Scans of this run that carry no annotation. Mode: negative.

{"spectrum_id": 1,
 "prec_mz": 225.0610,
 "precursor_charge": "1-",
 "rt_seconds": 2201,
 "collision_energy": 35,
 "mz": [178.9594],
 "relInt": [100]}

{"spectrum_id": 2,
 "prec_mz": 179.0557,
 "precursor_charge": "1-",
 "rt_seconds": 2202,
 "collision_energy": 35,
 "mz": [71.0769, 87.0510, 88.9539, 101.1320, 113.0351, 119.0773, 125.1251, 130.9149, 143.1192, 149.0534, 161.0572],
 "relInt": [5, 12, 58, 13, 20, 40, 6, 17, 58, 13, 100]}

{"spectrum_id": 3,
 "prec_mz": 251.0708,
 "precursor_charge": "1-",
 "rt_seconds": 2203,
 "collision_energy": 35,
 "mz": [206.2114, 207.1355, 208.1721, 222.1517, 223.1167],
 "relInt": [24, 90, 81, 79, 100]}

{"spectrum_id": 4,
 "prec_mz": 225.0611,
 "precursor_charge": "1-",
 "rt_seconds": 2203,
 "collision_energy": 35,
 "mz": [178.9612],
 "relInt": [100]}

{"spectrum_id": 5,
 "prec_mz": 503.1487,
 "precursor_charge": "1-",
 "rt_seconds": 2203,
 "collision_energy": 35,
 "mz": [251.0901],
 "relInt": [100]}

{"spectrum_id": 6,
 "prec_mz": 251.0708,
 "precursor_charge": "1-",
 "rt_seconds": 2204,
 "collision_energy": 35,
 "mz": [149.0912, 168.1420, 170.1339, 179.1288, 180.1496, 181.1838, 194.1216, 196.0884, 207.0646, 208.0748, 209.0890, 210.1964, 222.1179, 223.1713, 224.2016],
 "relInt": [6, 4, 4, 6, 11, 10, 6, 4, 29, 100, 60, 11, 15, 93, 89]}

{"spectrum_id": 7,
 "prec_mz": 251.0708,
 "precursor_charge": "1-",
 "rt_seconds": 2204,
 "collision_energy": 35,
 "mz": [149.0161, 206.1182, 207.0779, 208.1566, 209.1554, 222.0706, 223.1772],
 "relInt": [16, 14, 100, 77, 17, 80, 97]}

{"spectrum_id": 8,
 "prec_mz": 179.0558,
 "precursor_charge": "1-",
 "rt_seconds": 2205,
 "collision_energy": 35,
 "mz": [71.0785, 87.0787, 88.9546, 101.1009, 113.0870, 117.0046, 119.0323, 125.0668, 130.9810, 135.0755, 143.1479, 149.0774, 161.0511],
 "relInt": [8, 14, 57, 13, 9, 5, 39, 4, 16, 5, 59, 13, 100]}

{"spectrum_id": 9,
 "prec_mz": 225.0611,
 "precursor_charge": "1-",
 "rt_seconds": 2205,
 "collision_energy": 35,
 "mz": [178.9682],
 "relInt": [100]}

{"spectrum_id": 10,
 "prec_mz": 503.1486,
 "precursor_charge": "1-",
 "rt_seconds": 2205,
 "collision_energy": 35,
 "mz": [251.0819],
 "relInt": [100]}

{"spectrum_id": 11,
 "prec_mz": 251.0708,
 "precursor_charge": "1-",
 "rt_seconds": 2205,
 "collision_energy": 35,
 "mz": [149.0953, 150.1663, 179.2162, 180.1175, 181.1985, 182.1710, 194.1743, 195.1780, 206.0748, 207.1425, 208.1675, 209.1271, 210.1100, 222.0863, 223.1393, 224.1473, 234.0922],
 "relInt": [10, 7, 9, 15, 11, 5, 9, 8, 7, 40, 96, 60, 11, 17, 100, 79, 8]}

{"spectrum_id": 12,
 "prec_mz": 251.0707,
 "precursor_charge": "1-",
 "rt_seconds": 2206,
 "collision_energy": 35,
 "mz": [149.0553, 207.0006, 208.1403, 209.0903, 222.0928, 223.1200],
 "relInt": [15, 96, 72, 17, 74, 100]}

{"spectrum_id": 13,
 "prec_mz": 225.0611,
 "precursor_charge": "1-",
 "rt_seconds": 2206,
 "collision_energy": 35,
 "mz": [179.0739],
 "relInt": [100]}

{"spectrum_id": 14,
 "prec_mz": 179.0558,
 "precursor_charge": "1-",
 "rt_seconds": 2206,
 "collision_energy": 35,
 "mz": [87.0173, 89.0428, 101.0902, 113.0271, 116.9822, 118.9777, 130.9965, 140.9385, 143.0861, 149.0863, 160.9230],
 "relInt": [7, 58, 8, 12, 5, 33, 14, 4, 66, 10, 100]}

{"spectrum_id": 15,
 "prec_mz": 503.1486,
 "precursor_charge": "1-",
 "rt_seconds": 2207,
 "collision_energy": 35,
 "mz": [251.0634],
 "relInt": [100]}

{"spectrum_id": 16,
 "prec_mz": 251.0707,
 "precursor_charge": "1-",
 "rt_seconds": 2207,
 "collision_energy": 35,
 "mz": [149.0513, 150.1157, 179.1386, 180.1527, 195.0838, 207.1339, 208.0756, 209.1420, 210.2359, 222.1066, 223.1475, 224.1554],
 "relInt": [10, 6, 6, 11, 7, 37, 100, 70, 9, 22, 90, 86]}

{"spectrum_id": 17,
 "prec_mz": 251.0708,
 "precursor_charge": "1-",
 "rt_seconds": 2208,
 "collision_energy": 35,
 "mz": [179.0974, 207.1132, 208.1021, 209.2078, 222.1013, 223.2241],
 "relInt": [19, 87, 76, 17, 75, 100]}

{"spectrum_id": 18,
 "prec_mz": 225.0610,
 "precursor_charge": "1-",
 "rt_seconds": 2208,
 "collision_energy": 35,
 "mz": [178.9781],
 "relInt": [100]}

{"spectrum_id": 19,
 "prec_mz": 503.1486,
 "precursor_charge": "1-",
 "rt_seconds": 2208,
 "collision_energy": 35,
 "mz": [251.1041],
 "relInt": [100]}

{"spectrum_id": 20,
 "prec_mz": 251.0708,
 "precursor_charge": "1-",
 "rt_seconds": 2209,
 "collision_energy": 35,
 "mz": [105.0477, 146.0621, 149.0351, 150.1288, 179.1771, 180.2053, 181.1315, 182.0841, 194.1646, 206.0071, 207.1492, 208.1031, 209.0840, 210.1917, 222.1308, 223.1684, 224.2197],
 "relInt": [5, 4, 8, 6, 5, 16, 9, 5, 8, 5, 36, 100, 62, 10, 25, 84, 85]}

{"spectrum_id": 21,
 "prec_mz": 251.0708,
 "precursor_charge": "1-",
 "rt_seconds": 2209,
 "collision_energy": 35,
 "mz": [149.1130, 206.1346, 207.1169, 208.1190, 209.1905, 222.0285, 223.1244],
 "relInt": [14, 14, 85, 71, 14, 64, 100]}

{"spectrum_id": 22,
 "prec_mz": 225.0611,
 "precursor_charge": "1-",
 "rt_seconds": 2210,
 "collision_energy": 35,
 "mz": [178.9748],
 "relInt": [100]}

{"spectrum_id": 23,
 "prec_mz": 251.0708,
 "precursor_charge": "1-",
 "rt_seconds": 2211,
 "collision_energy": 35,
 "mz": [148.9832, 179.1415, 206.0251, 207.1075, 208.0891, 209.1136, 222.0759, 223.1641],
 "relInt": [17, 14, 15, 100, 93, 16, 90, 96]}

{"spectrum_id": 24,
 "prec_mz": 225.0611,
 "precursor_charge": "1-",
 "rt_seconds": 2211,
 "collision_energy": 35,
 "mz": [178.9554],
 "relInt": [100]}

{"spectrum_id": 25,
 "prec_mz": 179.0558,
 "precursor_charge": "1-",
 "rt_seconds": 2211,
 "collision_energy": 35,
 "mz": [71.0496, 86.9845, 89.0377, 101.0515, 113.1059, 117.0385, 118.9330, 130.9154, 143.0979, 148.9687, 159.0742, 160.9546],
 "relInt": [6, 9, 65, 9, 14, 6, 45, 15, 65, 11, 5, 100]}

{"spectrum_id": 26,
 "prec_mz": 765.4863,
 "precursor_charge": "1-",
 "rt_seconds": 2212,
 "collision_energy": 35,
 "mz": [721.3583],
 "relInt": [100]}

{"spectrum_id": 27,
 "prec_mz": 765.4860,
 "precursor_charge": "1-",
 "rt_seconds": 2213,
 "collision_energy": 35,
 "mz": [721.3405],
 "relInt": [100]}

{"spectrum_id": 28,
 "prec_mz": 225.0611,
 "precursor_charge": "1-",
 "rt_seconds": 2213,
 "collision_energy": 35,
 "mz": [179.0220],
 "relInt": [100]}

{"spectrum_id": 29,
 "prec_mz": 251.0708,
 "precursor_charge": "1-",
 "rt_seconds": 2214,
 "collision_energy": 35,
 "mz": [179.1217, 206.1259, 207.1478, 208.0826, 222.1562, 223.1444],
 "relInt": [14, 25, 87, 82, 73, 100]}

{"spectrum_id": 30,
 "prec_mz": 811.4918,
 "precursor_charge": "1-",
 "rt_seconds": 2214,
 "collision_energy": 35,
 "mz": [234.9235, 608.5038, 753.7228, 768.9208, 791.1754],
 "relInt": [19, 19, 100, 25, 27]}

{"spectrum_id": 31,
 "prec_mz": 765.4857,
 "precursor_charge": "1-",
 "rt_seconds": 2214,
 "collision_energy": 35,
 "mz": [721.3216],
 "relInt": [100]}

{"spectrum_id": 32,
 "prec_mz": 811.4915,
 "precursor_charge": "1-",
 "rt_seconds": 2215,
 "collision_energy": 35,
 "mz": [405.5003, 647.5124, 689.7729, 744.1478, 792.9644],
 "relInt": [23, 56, 34, 80, 100]}

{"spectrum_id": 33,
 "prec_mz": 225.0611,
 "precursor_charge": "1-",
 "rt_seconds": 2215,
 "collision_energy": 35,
 "mz": [178.9404],
 "relInt": [100]}

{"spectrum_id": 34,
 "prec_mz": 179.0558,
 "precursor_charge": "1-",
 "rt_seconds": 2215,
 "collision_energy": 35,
 "mz": [71.0501, 87.0915, 89.0642, 101.0457, 106.9915, 113.0447, 119.0004, 125.0761, 130.9379, 143.0147, 149.0736, 159.0899, 160.9818],
 "relInt": [6, 12, 69, 11, 6, 16, 47, 7, 26, 85, 13, 6, 100]}

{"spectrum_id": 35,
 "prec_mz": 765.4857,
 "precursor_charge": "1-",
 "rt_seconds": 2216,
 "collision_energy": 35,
 "mz": [721.6162, 722.4070],
 "relInt": [83, 100]}

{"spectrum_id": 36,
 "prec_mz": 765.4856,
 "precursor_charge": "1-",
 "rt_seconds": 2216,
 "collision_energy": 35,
 "mz": [721.3072],
 "relInt": [100]}

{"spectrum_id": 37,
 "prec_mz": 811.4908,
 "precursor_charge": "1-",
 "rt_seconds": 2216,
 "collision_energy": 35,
 "mz": [590.2197, 775.3142, 793.1057],
 "relInt": [100, 74, 62]}

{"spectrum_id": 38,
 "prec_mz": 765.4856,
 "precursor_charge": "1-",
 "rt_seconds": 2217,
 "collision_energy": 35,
 "mz": [721.5622, 722.3939],
 "relInt": [80, 100]}

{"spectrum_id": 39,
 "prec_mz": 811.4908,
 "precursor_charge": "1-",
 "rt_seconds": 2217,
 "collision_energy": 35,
 "mz": [591.3391, 593.1416, 794.0526],
 "relInt": [17, 51, 100]}

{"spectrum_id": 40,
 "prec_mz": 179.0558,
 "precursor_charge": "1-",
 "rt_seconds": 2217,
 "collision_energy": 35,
 "mz": [71.0243, 87.0338, 89.0567, 101.1142, 112.9860, 117.0340, 119.0249, 125.0972, 130.9281, 143.1235, 149.0007, 161.0120],
 "relInt": [5, 13, 65, 6, 17, 6, 38, 4, 20, 72, 8, 100]}

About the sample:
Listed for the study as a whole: Jatropha curcas, blank sample
Mass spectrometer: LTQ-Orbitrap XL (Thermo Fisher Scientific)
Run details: dev stage: stage 3; isolate: KDRI2022_SE15_JC0003; tissue: fruit; organism: Jatropha curcas
Dataset: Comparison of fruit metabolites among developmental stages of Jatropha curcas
